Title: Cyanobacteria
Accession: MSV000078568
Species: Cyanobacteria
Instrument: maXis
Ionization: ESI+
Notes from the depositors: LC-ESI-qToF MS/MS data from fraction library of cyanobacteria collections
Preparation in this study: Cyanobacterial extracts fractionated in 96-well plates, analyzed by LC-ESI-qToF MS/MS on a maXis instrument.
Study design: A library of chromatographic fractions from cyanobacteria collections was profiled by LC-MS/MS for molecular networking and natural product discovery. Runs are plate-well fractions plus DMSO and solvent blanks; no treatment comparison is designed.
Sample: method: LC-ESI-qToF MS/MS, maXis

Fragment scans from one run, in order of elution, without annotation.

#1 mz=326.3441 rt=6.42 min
Peak	mass	Relative intensity
1	57.954	7
2	165.130	7
3	174.210	6
4	179.178	8
5	216.959	8
6	224.796	8
7	245.195	6
8	249.149	6
9	252.048	7
10	258.969	7
11	267.269	10
12	278.099	6
13	285.276	11
14	291.247	7
15	298.217	7
16	323.660	7
17	324.323	6
18	326.342	100

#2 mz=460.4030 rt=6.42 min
Peak	mass	Relative intensity
1	133.040	9
2	135.076	8
3	142.057	8
4	171.062	8
5	173.046	8
6	218.077	8
7	256.917	9
8	303.138	8
9	315.203	18
10	330.115	8
11	337.164	15
12	368.224	9
13	377.188	12
14	381.175	9
15	415.169	8
16	421.223	9
17	443.248	12
18	460.400	100

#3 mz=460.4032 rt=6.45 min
Peak	mass	Relative intensity
1	105.056	1
2	111.046	1
3	152.017	1
4	171.067	1
5	198.044	1
6	339.029	1
7	377.196	3
8	379.149	1
9	391.670	1
10	395.184	1
11	397.172	1
12	399.746	1
13	419.182	5
14	425.210	2
15	435.328	1
16	443.797	1
17	457.358	2
18	460.401	100

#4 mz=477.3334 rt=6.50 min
Peak	mass	Relative intensity
1	109.113	8
2	123.059	9
3	151.051	7
4	153.032	12
5	158.962	6
6	169.061	6
7	201.156	7
8	236.155	6
9	270.250	6
10	333.166	8
11	349.269	6
12	386.703	8
13	403.770	7
14	408.857	8
15	420.197	7
16	438.196	6
17	475.317	8
18	477.329	100

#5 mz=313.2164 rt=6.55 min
Peak	mass	Relative intensity
1	111.029	11
2	120.974	6
3	144.056	7
4	156.030	6
5	158.962	8
6	163.149	9
7	172.883	7
8	186.992	6
9	188.076	6
10	190.156	9
11	222.077	7
12	263.850	8
13	271.170	7
14	300.886	8
15	311.160	6
16	311.201	9
17	311.256	9
18	313.213	100

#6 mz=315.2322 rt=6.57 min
Peak	mass	Relative intensity
1	70.093	1
2	99.929	1
3	150.140	1
4	175.151	1
5	192.797	1
6	203.176	1
7	208.016	1
8	214.072	1
9	218.021	1
10	227.189	1
11	235.180	1
12	260.248	2
13	267.935	1
14	274.226	1
15	291.151	1
16	313.127	1
17	313.214	21
18	315.229	100

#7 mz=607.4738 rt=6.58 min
Peak	mass	Relative intensity
1	132.102	6
2	184.075	7
3	280.017	8
4	313.215	13
5	315.229	100
6	316.229	22
7	335.210	6
8	339.223	7
9	360.890	7
10	364.202	6
11	365.159	7
12	376.209	8
13	454.831	7
14	470.813	8
15	545.849	6
16	555.286	6
17	571.963	6
18	605.424	13

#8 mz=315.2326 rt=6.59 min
Peak	mass	Relative intensity
1	101.100	1
2	121.104	1
3	124.143	1
4	149.101	1
5	182.910	1
6	185.146	1
7	187.152	1
8	214.923	1
9	217.193	1
10	265.180	1
11	281.201	1
12	284.118	1
13	295.261	1
14	298.305	1
15	312.269	1
16	313.213	10
17	313.334	1
18	315.231	100

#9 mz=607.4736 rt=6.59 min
Peak	mass	Relative intensity
1	59.985	5
2	113.071	5
3	171.098	5
4	273.229	5
5	275.071	5
6	289.087	5
7	302.137	5
8	313.214	14
9	315.229	100
10	316.235	22
11	317.230	7
12	337.133	5
13	337.181	5
14	402.240	5
15	437.239	6
16	556.675	6
17	604.432	9
18	605.423	6

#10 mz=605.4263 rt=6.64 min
Peak	mass	Relative intensity
1	210.968	9
2	226.950	9
3	245.185	8
4	261.129	8
5	271.160	7
6	319.164	7
7	332.237	15
8	333.162	7
9	334.234	12
10	334.322	7
11	350.126	7
12	409.771	9
13	432.889	7
14	508.937	7
15	540.317	8
16	603.562	7
17	603.866	7
18	605.424	100

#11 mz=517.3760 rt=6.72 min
Peak	mass	Relative intensity
1	133.106	7
2	158.967	5
3	209.128	5
4	233.119	5
5	252.126	5
6	285.159	6
7	289.219	6
8	293.245	5
9	379.168	6
10	381.147	5
11	399.208	5
12	433.477	7
13	448.875	5
14	458.235	5
15	507.492	5
16	513.788	5
17	514.410	5
18	517.371	100

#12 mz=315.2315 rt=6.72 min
Peak	mass	Relative intensity
1	135.118	5
2	147.117	5
3	171.083	6
4	173.132	5
5	188.940	6
6	189.024	5
7	191.109	5
8	194.028	6
9	195.178	7
10	235.131	5
11	253.126	5
12	277.223	6
13	297.327	6
14	310.190	6
15	312.958	5
16	313.215	14
17	313.268	7
18	315.228	100

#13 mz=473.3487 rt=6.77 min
Peak	mass	Relative intensity
1	121.108	6
2	144.104	6
3	169.053	6
4	177.164	6
5	187.076	6
6	202.043	6
7	205.070	6
8	243.058	8
9	263.117	6
10	326.285	5
11	336.151	6
12	381.232	7
13	394.218	5
14	413.133	6
15	470.285	6
16	471.374	6
17	471.767	6
18	473.344	100

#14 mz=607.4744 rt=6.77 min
Peak	mass	Relative intensity
1	107.972	5
2	139.037	5
3	158.968	7
4	171.090	7
5	236.923	5
6	261.222	5
7	287.172	5
8	305.205	5
9	307.260	5
10	315.228	100
11	316.230	23
12	325.132	5
13	340.264	7
14	343.123	5
15	353.301	6
16	604.398	8
17	605.039	5
18	605.413	7

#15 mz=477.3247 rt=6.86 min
Peak	mass	Relative intensity
1	185.073	11
2	199.059	10
3	217.071	9
4	232.103	9
5	235.129	10
6	248.042	9
7	290.165	15
8	294.937	9
9	312.111	15
10	353.216	9
11	360.879	12
12	376.253	10
13	385.301	9
14	432.281	10
15	474.413	20
16	475.303	9
17	475.337	15
18	477.322	100

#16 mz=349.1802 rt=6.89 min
Peak	mass	Relative intensity
1	126.137	4
2	153.130	4
3	191.105	4
4	213.988	3
5	214.927	3
6	215.108	3
7	218.177	4
8	237.144	4
9	270.133	4
10	270.317	12
11	314.189	3
12	324.925	4
13	329.251	3
14	332.259	3
15	347.124	3
16	347.152	3
17	347.255	7
18	349.179	100

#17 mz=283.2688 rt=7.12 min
Peak	mass	Relative intensity
1	111.122	57
2	127.152	67
3	149.053	63
4	167.106	65
5	193.027	57
6	207.209	51
7	217.088	51
8	219.181	51
9	236.134	46
10	241.086	58
11	244.211	58
12	253.057	67
13	254.128	47
14	268.311	100
15	272.171	65
16	279.801	73
17	281.174	96
18	281.308	49

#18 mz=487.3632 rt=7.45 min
Peak	mass	Relative intensity
1	131.084	10
2	207.067	9
3	215.111	8
4	239.091	10
5	265.243	8
6	277.181	11
7	306.839	8
8	334.818	10
9	345.173	11
10	360.838	10
11	369.264	8
12	372.226	8
13	379.123	10
14	381.028	9
15	401.100	9
16	446.519	8
17	468.119	8
18	487.361	100

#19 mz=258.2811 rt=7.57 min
Peak	mass	Relative intensity
1	101.946	6
2	113.062	7
3	141.133	6
4	149.128	6
5	154.995	7
6	185.135	6
7	200.153	6
8	207.174	6
9	212.091	7
10	227.103	7
11	236.116	9
12	239.143	6
13	240.996	8
14	245.036	6
15	250.933	6
16	256.269	20
17	256.305	7
18	258.280	100

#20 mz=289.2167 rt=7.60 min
Peak	mass	Relative intensity
1	97.102	3
2	146.117	3
3	153.024	3
4	160.141	3
5	200.043	3
6	215.052	3
7	220.937	8
8	244.152	3
9	249.179	3
10	250.183	3
11	256.213	3
12	266.156	3
13	271.914	3
14	286.311	9
15	287.163	5
16	287.195	4
17	287.314	24
18	289.214	100

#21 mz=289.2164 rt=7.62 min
Peak	mass	Relative intensity
1	88.108	2
2	105.072	3
3	109.098	3
4	113.062	2
5	144.101	2
6	154.065	3
7	161.094	2
8	163.147	2
9	220.936	2
10	248.202	2
11	251.091	3
12	267.153	3
13	273.225	3
14	286.308	4
15	287.182	4
16	287.238	2
17	287.313	17
18	289.213	100

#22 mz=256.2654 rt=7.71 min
Peak	mass	Relative intensity
1	125.131	2
2	127.073	1
3	133.067	1
4	140.821	1
5	144.008	1
6	149.851	2
7	153.135	2
8	174.116	2
9	177.167	1
10	185.832	1
11	186.119	2
12	186.182	2
13	189.090	1
14	197.020	1
15	236.149	1
16	237.169	2
17	239.190	1
18	256.264	100

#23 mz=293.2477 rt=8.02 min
Peak	mass	Relative intensity
1	83.071	12
2	124.096	13
3	145.104	13
4	153.162	15
5	158.965	45
6	160.132	25
7	195.103	12
8	204.020	12
9	206.083	14
10	226.958	12
11	235.138	16
12	255.262	17
13	266.157	15
14	273.225	14
15	282.748	14
16	291.186	25
17	291.235	14
18	293.245	100

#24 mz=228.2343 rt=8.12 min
Peak	mass	Relative intensity
1	119.084	8
2	125.107	8
3	145.930	15
4	145.959	8
5	155.055	7
6	156.115	8
7	156.147	11
8	166.096	9
9	169.046	9
10	188.923	9
11	189.019	7
12	203.023	7
13	203.139	7
14	210.131	8
15	211.142	8
16	211.993	8
17	220.139	8
18	228.233	100

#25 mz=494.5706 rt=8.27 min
Peak	mass	Relative intensity
1	112.005	14
2	129.019	9
3	133.088	9
4	147.084	9
5	175.073	9
6	226.952	16
7	253.256	14
8	281.107	12
9	288.926	20
10	356.898	9
11	379.289	12
12	387.221	11
13	428.689	11
14	447.241	10
15	456.263	10
16	483.419	11
17	491.322	14
18	494.564	100

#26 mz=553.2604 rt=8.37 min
Peak	mass	Relative intensity
1	142.937	7
2	158.972	6
3	173.077	7
4	229.092	7
5	254.140	7
6	276.154	6
7	279.165	7
8	288.918	6
9	292.927	6
10	355.294	6
11	365.118	6
12	397.330	7
13	427.297	6
14	458.310	6
15	487.246	7
16	511.310	6
17	551.343	11
18	553.255	100

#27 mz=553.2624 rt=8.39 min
Peak	mass	Relative intensity
1	220.937	3
2	226.946	3
3	263.127	3
4	264.083	3
5	282.909	4
6	292.124	4
7	299.176	3
8	300.234	4
9	305.227	3
10	326.092	3
11	328.197	4
12	330.209	4
13	357.026	3
14	403.463	4
15	404.151	3
16	412.252	3
17	419.181	5
18	553.257	100

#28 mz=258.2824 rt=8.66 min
Peak	mass	Relative intensity
1	156.886	7
2	157.088	8
3	161.134	11
4	164.829	8
5	180.996	7
6	182.090	7
7	192.941	7
8	193.134	9
9	199.121	8
10	207.073	8
11	207.147	8
12	210.815	7
13	212.132	8
14	214.084	15
15	219.104	7
16	228.165	8
17	256.265	17
18	258.280	100

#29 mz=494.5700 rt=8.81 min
Peak	mass	Relative intensity
1	226.954	92
2	288.915	100
3	293.155	49
4	326.746	54
5	341.242	53
6	391.756	62
7	393.705	53
8	395.883	48
9	419.304	51
10	430.908	51
11	432.206	57
12	435.759	53
13	448.412	74
14	449.538	49
15	451.311	70
16	455.332	58
17	472.490	55
18	492.383	48

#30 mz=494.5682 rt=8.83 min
Peak	mass	Relative intensity
1	132.932	7
2	134.084	7
3	151.110	7
4	174.029	8
5	226.952	25
6	240.969	8
7	288.919	14
8	317.705	8
9	359.138	8
10	361.125	7
11	381.369	8
12	413.263	7
13	424.898	8
14	429.327	7
15	443.223	7
16	452.293	7
17	474.317	8
18	494.565	100

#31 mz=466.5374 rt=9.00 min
Peak	mass	Relative intensity
1	135.053	7
2	170.048	8
3	183.056	8
4	211.072	9
5	242.291	9
6	257.952	9
7	293.230	7
8	307.864	8
9	389.145	7
10	389.381	8
11	410.186	8
12	422.268	9
13	435.248	8
14	443.201	8
15	455.001	7
16	463.774	15
17	464.787	8
18	466.533	100

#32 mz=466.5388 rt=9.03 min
Peak	mass	Relative intensity
1	128.953	7
2	139.044	7
3	145.102	6
4	155.963	7
5	182.142	9
6	201.021	7
7	251.091	6
8	254.150	8
9	333.228	7
10	382.306	7
11	382.956	6
12	401.746	7
13	407.269	8
14	408.242	9
15	429.286	7
16	449.298	7
17	463.346	7
18	466.535	100

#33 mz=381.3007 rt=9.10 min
Peak	mass	Relative intensity
1	95.085	11
2	109.102	54
3	109.121	13
4	110.104	13
5	199.899	10
6	246.843	10
7	250.232	10
8	253.148	10
9	279.269	10
10	313.204	14
11	320.178	11
12	321.155	12
13	323.799	10
14	328.659	10
15	343.729	11
16	379.247	10
17	379.285	17
18	381.296	100

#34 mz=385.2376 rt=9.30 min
Peak	mass	Relative intensity
1	100.077	7
2	106.917	7
3	241.218	9
4	251.165	7
5	289.228	9
6	302.730	9
7	314.847	7
8	343.055	8
9	346.266	7
10	348.859	8
11	351.208	7
12	366.740	8
13	367.342	7
14	383.203	7
15	383.281	10
16	383.313	11
17	383.439	8
18	385.239	100

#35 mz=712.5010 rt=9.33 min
Peak	mass	Relative intensity
1	163.147	5
2	226.959	6
3	299.153	5
4	302.179	5
5	305.930	6
6	401.145	5
7	405.080	5
8	407.362	6
9	451.004	5
10	499.155	5
11	536.468	20
12	537.460	9
13	538.471	5
14	596.505	6
15	637.524	5
16	697.874	6
17	709.345	5
18	712.499	100

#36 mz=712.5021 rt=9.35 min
Peak	mass	Relative intensity
1	132.991	8
2	163.045	7
3	194.992	8
4	258.909	7
5	308.958	7
6	335.233	10
7	369.153	8
8	452.196	7
9	535.457	8
10	536.463	28
11	536.881	7
12	537.464	17
13	538.468	10
14	578.471	12
15	630.498	7
16	694.470	11
17	710.424	10
18	712.494	100

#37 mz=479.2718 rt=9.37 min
Peak	mass	Relative intensity
1	95.091	9
2	139.009	8
3	154.943	7
4	234.148	7
5	242.275	6
6	256.299	7
7	268.171	7
8	309.281	7
9	343.297	7
10	347.183	7
11	353.119	7
12	375.289	8
13	377.269	7
14	436.982	7
15	441.115	8
16	476.318	7
17	477.323	19
18	479.270	100

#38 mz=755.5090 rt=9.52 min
Peak	mass	Relative intensity
1	483.269	1
2	511.262	1
3	594.468	6
4	594.540	1
5	595.472	2
6	622.465	2
7	623.459	1
8	639.486	1
9	640.473	9
10	641.477	3
11	642.478	1
12	665.503	2
13	737.490	1
14	752.489	1
15	753.000	2
16	755.503	100

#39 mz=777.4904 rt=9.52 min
Peak	mass	Relative intensity
1	162.015	5
2	178.010	6
3	188.000	6
4	243.068	5
5	314.206	5
6	316.220	14
7	317.204	6
8	390.220	8
9	429.299	6
10	443.307	6
11	534.232	6
12	639.499	8
13	644.446	9
14	662.454	28
15	663.464	27
16	664.468	7
17	733.493	7
18	777.483	100

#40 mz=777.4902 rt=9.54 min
Peak	mass	Relative intensity
1	158.962	3
2	186.064	3
3	259.154	4
4	279.005	3
5	316.218	9
6	390.220	7
7	430.921	4
8	446.251	3
9	661.482	4
10	662.457	17
11	663.459	9
12	702.900	4
13	719.554	4
14	759.476	9
15	760.470	4
16	770.497	5
17	774.867	4
18	777.481	100

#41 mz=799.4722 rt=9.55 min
Peak	mass	Relative intensity
1	182.964	14
2	199.991	21
3	202.824	9
4	205.132	8
5	209.972	10
6	269.220	8
7	283.032	10
8	317.200	12
9	332.900	8
10	374.227	9
11	418.200	9
12	468.853	9
13	501.260	9
14	512.220	18
15	517.338	9
16	686.451	9
17	781.471	17
18	799.465	100

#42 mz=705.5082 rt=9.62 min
Peak	mass	Relative intensity
1	128.031	9
2	226.953	23
3	275.203	8
4	294.940	9
5	345.187	8
6	411.267	7
7	430.913	9
8	432.845	7
9	435.224	8
10	435.280	21
11	435.789	10
12	465.127	7
13	498.900	18
14	600.466	10
15	670.236	8
16	687.495	31
17	688.482	16
18	705.501	100

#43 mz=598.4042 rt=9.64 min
Peak	mass	Relative intensity
1	135.120	16
2	175.094	15
3	226.952	19
4	289.917	13
5	362.926	14
6	394.290	15
7	430.921	15
8	432.099	17
9	462.183	17
10	467.340	14
11	536.281	14
12	582.409	20
13	588.434	15
14	591.833	16
15	595.385	21
16	596.410	38
17	596.637	17
18	598.396	100

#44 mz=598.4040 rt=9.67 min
Peak	mass	Relative intensity
1	226.948	15
2	229.014	7
3	243.151	7
4	288.928	7
5	339.953	7
6	340.173	7
7	347.249	7
8	362.916	10
9	461.767	8
10	582.413	7
11	587.396	7
12	587.922	11
13	595.387	16
14	595.483	7
15	595.920	16
16	596.391	9
17	596.427	7
18	598.397	100

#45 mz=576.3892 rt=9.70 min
Peak	mass	Relative intensity
1	218.024	9
2	228.951	8
3	235.111	8
4	251.085	9
5	295.224	8
6	309.133	9
7	394.136	9
8	428.693	8
9	437.165	9
10	442.866	14
11	463.317	11
12	499.366	8
13	507.139	8
14	566.906	8
15	573.915	20
16	574.367	11
17	574.401	16
18	576.382	100

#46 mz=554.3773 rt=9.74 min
Peak	mass	Relative intensity
1	210.116	8
2	243.123	7
3	269.188	7
4	298.171	8
5	315.184	7
6	352.886	7
7	418.856	8
8	479.358	8
9	501.257	7
10	530.370	7
11	543.373	7
12	543.879	8
13	551.353	9
14	551.494	8
15	551.882	7
16	552.364	8
17	552.592	12
18	554.370	100

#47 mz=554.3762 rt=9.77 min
Peak	mass	Relative intensity
1	158.962	8
2	208.148	10
3	210.116	10
4	232.123	10
5	287.196	8
6	335.156	10
7	416.875	9
8	459.323	8
9	471.180	8
10	486.855	9
11	519.868	11
12	543.870	22
13	551.350	12
14	551.643	18
15	551.885	10
16	552.338	11
17	552.386	15
18	554.371	100

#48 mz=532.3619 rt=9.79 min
Peak	mass	Relative intensity
1	262.017	4
2	266.251	4
3	329.244	7
4	330.921	5
5	373.201	5
6	394.914	5
7	459.884	5
8	465.226	5
9	466.214	5
10	521.362	7
11	521.870	5
12	522.172	5
13	529.356	6
14	529.388	5
15	530.382	10
16	530.527	27
17	530.818	4
18	532.359	100

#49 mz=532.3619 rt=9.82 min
Peak	mass	Relative intensity
1	111.117	10
2	158.962	15
3	175.133	11
4	188.100	10
5	226.948	17
6	232.128	18
7	329.232	12
8	341.285	11
9	395.218	12
10	453.770	12
11	498.907	11
12	521.853	19
13	522.816	11
14	529.321	12
15	530.317	13
16	530.380	16
17	530.524	54
18	532.356	100

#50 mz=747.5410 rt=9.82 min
Peak	mass	Relative intensity
1	134.044	23
2	180.028	25
3	198.037	7
4	215.067	8
5	237.082	8
6	263.232	8
7	272.257	21
8	279.232	12
9	288.237	7
10	289.220	17
11	296.261	12
12	338.273	7
13	363.237	9
14	376.242	10
15	422.259	7
16	615.511	7
17	729.525	13
18	747.534	100

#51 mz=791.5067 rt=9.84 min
Peak	mass	Relative intensity
1	178.009	11
2	316.221	17
3	317.202	5
4	358.229	6
5	389.232	7
6	404.240	5
7	653.510	10
8	658.455	7
9	659.455	7
10	676.473	34
11	677.481	18
12	678.471	5
13	701.490	5
14	747.512	5
15	752.480	5
16	773.507	6
17	789.603	7
18	791.497	100

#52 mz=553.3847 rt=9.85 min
Peak	mass	Relative intensity
1	213.019	8
2	226.961	7
3	244.051	7
4	251.015	8
5	272.199	7
6	298.306	17
7	299.313	7
8	316.219	8
9	323.297	7
10	483.374	8
11	499.236	7
12	537.354	8
13	545.406	12
14	550.134	10
15	550.624	13
16	551.341	28
17	551.394	11
18	553.379	100

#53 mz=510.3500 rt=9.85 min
Peak	mass	Relative intensity
1	143.102	8
2	232.126	7
3	237.159	9
4	256.263	7
5	284.295	7
6	373.223	10
7	400.314	7
8	400.991	7
9	414.290	8
10	469.298	8
11	473.324	7
12	478.473	8
13	500.361	13
14	507.315	9
15	507.877	7
16	508.574	100
17	508.662	16
18	510.346	82

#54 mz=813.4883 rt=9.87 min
Peak	mass	Relative intensity
1	147.077	7
2	199.988	27
3	216.900	7
4	242.928	9
5	247.134	8
6	421.206	7
7	422.363	8
8	426.212	8
9	461.221	8
10	526.230	10
11	533.296	8
12	538.256	11
13	569.226	7
14	676.873	8
15	785.515	9
16	795.488	10
17	796.480	13
18	813.480	100

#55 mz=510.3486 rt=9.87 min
Peak	mass	Relative intensity
1	154.016	6
2	183.107	8
3	217.954	6
4	226.952	11
5	373.209	6
6	375.924	7
7	453.882	7
8	489.353	6
9	495.288	12
10	498.233	6
11	499.842	7
12	507.297	6
13	507.353	8
14	507.690	6
15	508.313	8
16	508.545	100
17	508.580	91
18	510.345	93

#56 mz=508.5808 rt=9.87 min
Peak	mass	Relative intensity
1	109.102	5
2	203.174	5
3	249.112	5
4	254.137	5
5	256.265	9
6	292.240	6
7	295.156	6
8	306.894	5
9	312.333	9
10	441.026	6
11	465.340	6
12	475.788	5
13	481.247	5
14	492.545	8
15	499.371	6
16	499.522	5
17	506.386	6
18	508.578	100

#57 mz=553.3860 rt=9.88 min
Peak	mass	Relative intensity
1	142.933	8
2	173.075	11
3	173.156	10
4	282.317	8
5	298.308	23
6	313.209	8
7	326.192	8
8	411.307	10
9	445.308	9
10	445.362	9
11	488.856	11
12	497.354	11
13	516.766	8
14	550.619	10
15	551.042	9
16	551.318	14
17	551.365	11
18	553.381	100

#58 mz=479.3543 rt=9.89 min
Peak	mass	Relative intensity
1	110.107	9
2	134.070	9
3	181.093	10
4	241.074	8
5	244.145	15
6	276.142	8
7	279.152	10
8	329.280	8
9	332.165	8
10	416.362	9
11	419.106	8
12	439.294	10
13	460.371	8
14	462.876	9
15	476.657	8
16	477.311	19
17	477.344	15
18	479.352	100

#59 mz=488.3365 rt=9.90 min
Peak	mass	Relative intensity
1	158.967	8
2	183.204	8
3	200.950	9
4	220.095	9
5	220.926	7
6	295.214	9
7	352.898	8
8	387.248	7
9	404.407	9
10	421.374	8
11	445.039	8
12	477.326	7
13	482.261	7
14	485.281	10
15	485.352	9
16	486.323	9
17	486.461	8
18	488.333	100

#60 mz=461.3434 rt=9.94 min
Peak	mass	Relative intensity
1	90.976	8
2	151.073	6
3	215.104	6
4	224.079	7
5	225.070	7
6	226.947	13
7	254.882	7
8	257.191	6
9	273.218	7
10	372.854	6
11	383.126	6
12	393.199	7
13	406.285	8
14	421.131	6
15	427.255	6
16	443.339	7
17	459.334	8
18	461.337	100
